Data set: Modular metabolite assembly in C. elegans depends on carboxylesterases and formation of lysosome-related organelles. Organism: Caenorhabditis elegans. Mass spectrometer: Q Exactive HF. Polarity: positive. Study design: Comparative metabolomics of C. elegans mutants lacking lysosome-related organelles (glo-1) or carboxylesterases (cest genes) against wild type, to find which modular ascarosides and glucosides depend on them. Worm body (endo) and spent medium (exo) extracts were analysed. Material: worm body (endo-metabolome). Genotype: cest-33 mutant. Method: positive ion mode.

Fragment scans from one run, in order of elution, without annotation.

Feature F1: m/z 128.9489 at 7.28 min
dominant [50-100%]: 112.0716 69.0701. major [15-50%]: 86.0952. minor [4-15%]: 128.9489 105.9505 87.9427 84.0796 83.0850 70.0653 69.9342 55.9348 55.0547. trace [0-4%]: 123.9639 88.9665 84.0877 67.0545.

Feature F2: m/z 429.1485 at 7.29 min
dominant [50-100%]: 429.1482. major [15-50%]: 244.0793 226.0686. minor [4-15%]: 208.0581. trace [0-4%]: 369.1270 184.0733 174.1602 167.0315 166.0476 148.0369 138.0551 124.0351 100.0714 86.0951 84.0796 72.0809 70.0653.

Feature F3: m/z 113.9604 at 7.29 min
dominant [50-100%]: 72.9373. major [15-50%]: 96.0773 90.9451 79.0543 69.0701. minor [4-15%]: 113.9604 97.0606 72.0809 71.0857 55.0546. trace [0-4%]: 86.0952 84.0796 82.0645 68.0497 67.0544 55.0183.

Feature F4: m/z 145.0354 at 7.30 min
dominant [50-100%]: 122.0166. major [15-50%]: 121.9635 118.0617 86.0952. minor [4-15%]: 145.0352 128.1051 104.0034 99.0397 97.0033 86.0588 84.9585 78.9971 69.0701 62.9293. trace [0-4%]: 135.0067 127.0371 102.9649 98.9823 93.0333 85.0272 75.0262 72.0809 72.0445 71.0493 69.0337 60.9868 56.9651.

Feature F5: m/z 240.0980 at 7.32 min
dominant [50-100%]: 240.0979 194.0925. major [15-50%]: 139.0503 114.0881 93.0414. minor [4-15%]: 134.0703 111.0512 72.0809 67.0293. trace [0-4%]: 208.1445 208.1161 181.0972 180.0767 163.0865 137.1073 127.0484 113.0304 100.0713 95.0569 86.0952 84.0796 73.0285 72.0445 70.0653.

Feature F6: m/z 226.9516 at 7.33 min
dominant [50-100%]: 90.9740. major [15-50%]: 195.0764. minor [4-15%]: 209.1284 195.1129 158.9641 125.0692 124.0739 120.9846 99.0873 70.0653. trace [0-4%]: 177.1024 165.1023 153.0659 151.1230 149.1073 142.0500 135.0907 123.0889 114.0881 100.0713 96.0773 84.0796 72.0809 62.9820 58.0655.

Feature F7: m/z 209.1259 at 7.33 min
dominant [50-100%]: 209.1286. major [15-50%]: 191.1179 149.1074. minor [4-15%]: 177.1023 163.1230 84.0796. trace [0-4%]: 195.0591 191.1622 181.0972 150.0915 150.0631 149.0598 121.0622 111.0877 107.0807 100.0712 95.0569 95.0457 94.0617 93.0665 86.0952 81.0693 72.0809 70.0653 69.0701 67.0544 58.0655 57.0703.

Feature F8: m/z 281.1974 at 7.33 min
dominant [50-100%]: 281.1972 162.0410 136.0618. major [15-50%]: 205.1336. minor [4-15%]: 264.1707 222.1601 163.0866 151.0866 123.0526 120.0629 114.0880 72.0809 70.0653. trace [0-4%]: 238.1913 169.1335 168.1131 110.0925 108.0760 100.0713 86.0952 84.0796 82.9443 82.0645.

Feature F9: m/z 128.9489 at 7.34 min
dominant [50-100%]: 69.0701 55.9348. major [15-50%]: 128.9489 112.0716 84.0796 83.0849 59.0607 55.0546. minor [4-15%]: 123.9639 112.1080 111.0765 105.9505 88.9665 87.9426 86.0952 84.0877 84.0432 75.0261 73.0649 71.0857 69.9342 58.0655 57.0702. trace [0-4%]: 93.0332 70.9581 70.9420 70.0653 67.0544.

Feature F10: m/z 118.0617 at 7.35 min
dominant [50-100%]: 59.0733 58.0655. major [15-50%]: 118.0617. minor [4-15%]: 100.1076 94.9401 91.0516 76.9331 72.0809 62.0735 53.0390. trace [0-4%]: 95.0457.

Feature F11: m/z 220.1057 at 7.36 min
dominant [50-100%]: 220.1057. major [15-50%]: 116.1036 98.0921 90.0524. minor [4-15%]: 202.1073 202.0975 188.1070 184.0969 86.0952 70.0653. trace [0-4%]: 202.1438 193.1700 161.0598 142.0864 124.0739 116.0308 109.0721 98.0194 85.0635 84.9585 84.0796 81.0693 73.0398 72.0809 69.0701 59.0495 58.0655 56.0499.

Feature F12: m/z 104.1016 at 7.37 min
dominant [50-100%]: 104.1016. major [15-50%]: 60.0811. minor [4-15%]: 58.0655. trace [0-4%]: 97.0034 78.9971 59.0733.

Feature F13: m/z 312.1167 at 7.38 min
dominant [50-100%]: 312.1166 280.0904. major [15-50%]: 248.0643. minor [4-15%]: 221.0535 216.0381 184.0735 153.0395 114.0881 112.0716 110.0672 104.1016 100.0714 86.0952 84.0796 72.0809 70.0653. trace [0-4%]: 294.1811 280.1654 280.1275 236.1763 199.1441 183.1491 182.1176 180.0881 126.0894 112.1080 98.0922 69.0701.

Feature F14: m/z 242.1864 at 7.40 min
dominant [50-100%]: 242.1863 100.0713. major [15-50%]: 157.1336 114.0881 70.0653. minor [4-15%]: 112.0716 84.0796 72.0809 72.0446. trace [0-4%]: 225.1596 213.1599 210.1239 198.1602 169.1335 143.1180 98.0921 86.0951.

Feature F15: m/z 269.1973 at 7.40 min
dominant [50-100%]: 242.1862 100.0713. major [15-50%]: 157.1336 114.0880. minor [4-15%]: 193.1336 184.0871 112.0715 86.0952 84.0796 70.0653. trace [0-4%]: 237.1234 98.0921 72.0809 72.0445.

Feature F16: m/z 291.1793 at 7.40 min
dominant [50-100%]: 291.1792 100.0713. major [15-50%]: 264.1683 242.1863 157.1336 114.0881. minor [4-15%]: 112.0716 84.0796 70.0653. trace [0-4%]: 209.1285 193.1311 72.0809 72.0446.

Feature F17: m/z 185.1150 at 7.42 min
dominant [50-100%]: 126.0895. major [15-50%]: 185.1149 125.1056. minor [4-15%]: 143.1180 116.9685 114.9529 100.0713 98.0557 84.9585. trace [0-4%]: 132.9659 117.9763 115.9607.

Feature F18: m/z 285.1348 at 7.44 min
dominant [50-100%]: 285.1350 110.0673. major [15-50%]: 212.1183 120.0782. minor [4-15%]: 271.0925 268.1080 257.1397 253.1184 225.0694 166.0612 86.0952 84.0796 83.0598 82.0520 72.0809 70.0653. trace [0-4%]: 267.1704 267.1133 253.0780 193.0970 184.0733 153.0786 152.0706 123.0891 114.0881 100.0713 95.0570 85.0272.

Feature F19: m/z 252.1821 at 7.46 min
dominant [50-100%]: 252.1820. major [15-50%]: 220.1558 179.1292 70.0653. minor [4-15%]: 124.0852 111.0877 110.0925 110.0673 84.0796. trace [0-4%]: 234.1600 228.9136 220.0972 209.1284 203.1292 200.9187 191.1292 177.1136 166.0977 151.0980 141.1023 125.0692 124.1103 122.0686 114.0881 100.0714 97.0719 86.0953 72.0810.

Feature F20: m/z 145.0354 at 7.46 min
dominant [50-100%]: 122.0166. major [15-50%]: 121.9635 86.0952 84.9585. minor [4-15%]: 145.0352 128.1051 118.0616 99.0398 97.0034 93.0333 78.9971 72.0445 71.0493 69.0701 62.9293 56.9652. trace [0-4%]: 116.9937 102.9650 98.9989 91.0516 86.0588 85.0272 75.0262 69.0337 60.9868 60.0447.

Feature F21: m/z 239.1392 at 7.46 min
dominant [50-100%]: 239.1390 207.1129. minor [4-15%]: 221.1284 189.1023 162.1152 161.1073 147.0917 109.0721 89.0578. trace [0-4%]: 179.1178 133.0850 86.0952 84.0796 72.0809 70.0653.

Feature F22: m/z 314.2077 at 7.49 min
dominant [50-100%]: 314.2074. minor [4-15%]: 282.1812 201.1233 169.0972 114.0880 100.0713 86.0952 84.0796 72.0809. trace [0-4%]: 282.1447 254.1864 250.1550 215.1390 198.1601 184.0733 171.1492 141.1022 139.1230 138.0914 137.0712 136.0618 112.1080 98.0921 97.0241 85.0748 72.0445 70.0653 58.0654.

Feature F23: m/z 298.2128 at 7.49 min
dominant [50-100%]: 266.1864 136.0758. major [15-50%]: 298.2125 114.0881 112.0716 108.0396 100.0713 72.0809 70.0653. minor [4-15%]: 280.2021 184.0734 169.1335 168.1019 155.1179 150.0915 140.0705 138.0914 116.0673 110.0924 86.0952 85.0748 84.0796. trace [0-4%]: 122.0574 104.1016 98.0921 96.0772 84.9585 72.0445.

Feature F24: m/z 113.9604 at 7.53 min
dominant [50-100%]: 79.0543 72.9373. major [15-50%]: 96.0773 90.9451 69.0701. minor [4-15%]: 113.9604 97.0606 82.0646 72.0810 68.0497 67.0545 55.0546. trace [0-4%]: 86.0952 71.0857 70.0653 55.0182.

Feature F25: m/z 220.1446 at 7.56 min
dominant [50-100%]: 220.1445 203.1179 120.0418. major [15-50%]: 132.0435 84.0796. minor [4-15%]: 142.0864 134.0591 131.0595 123.0890 116.1036 98.0921 90.0523 86.0952 82.0645 72.0809 70.0653 59.0495. trace [0-4%]: 202.1073 162.0583 161.0709 161.0598 150.0549 127.0847 92.0468.

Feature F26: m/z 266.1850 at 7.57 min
dominant [50-100%]: 266.1857 100.0713. minor [4-15%]: 152.0567 150.0914 108.0396 72.0445. trace [0-4%]: 249.1599 248.1758 207.1492 114.0880 110.0924 86.0951 84.0796 72.0809 70.0653.

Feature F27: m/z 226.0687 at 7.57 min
dominant [50-100%]: 226.0686 209.1074. major [15-50%]: 194.1369 90.9740. minor [4-15%]: 209.1286 208.1696 197.9201 194.1289 193.1336 192.9117 184.0734 155.1179 134.0956 130.0854 114.0881 104.1016 100.0713 97.0718 86.0952 84.0796 79.0543 72.0809 70.0653 58.0655. trace [0-4%]: 221.0335 203.0226 151.0868 122.0575.

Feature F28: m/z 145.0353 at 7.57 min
dominant [50-100%]: 122.0166. major [15-50%]: 121.9636 86.0952. minor [4-15%]: 128.1052 118.0617 99.0398 97.0035 84.9586 69.0701 56.9652. trace [0-4%]: 145.0354 117.0665 116.9938 113.1033 104.0034 101.0910 96.0773 86.0588 78.9971 75.0262 72.0445 71.0494 62.9293 53.0390.

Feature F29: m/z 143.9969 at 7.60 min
dominant [50-100%]: 84.9585. major [15-50%]: 116.9685 102.1225 98.0558 84.0796 84.0432. minor [4-15%]: 126.0535 120.9623 117.9763 117.0664 115.9607 115.0509 114.9529 102.9651 102.0862 102.0498 100.1077 98.0922 98.0671 88.0738 88.0375 85.0272 74.0602 70.0654 69.0701 58.9429 57.9352 55.0040.

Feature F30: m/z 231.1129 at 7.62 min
dominant [50-100%]: 231.1130. major [15-50%]: 213.1234 199.1078 186.1153 181.0972 172.0969 149.0711 141.0547 140.0707 59.0607. minor [4-15%]: 182.0814 158.0813 157.0762 139.0867 126.0532 113.0556 112.0717 98.0558. trace [0-4%]: 185.1074 173.0810 167.0817 150.0552 122.0575 121.0735 108.0397 95.0457 80.0495 72.0809.
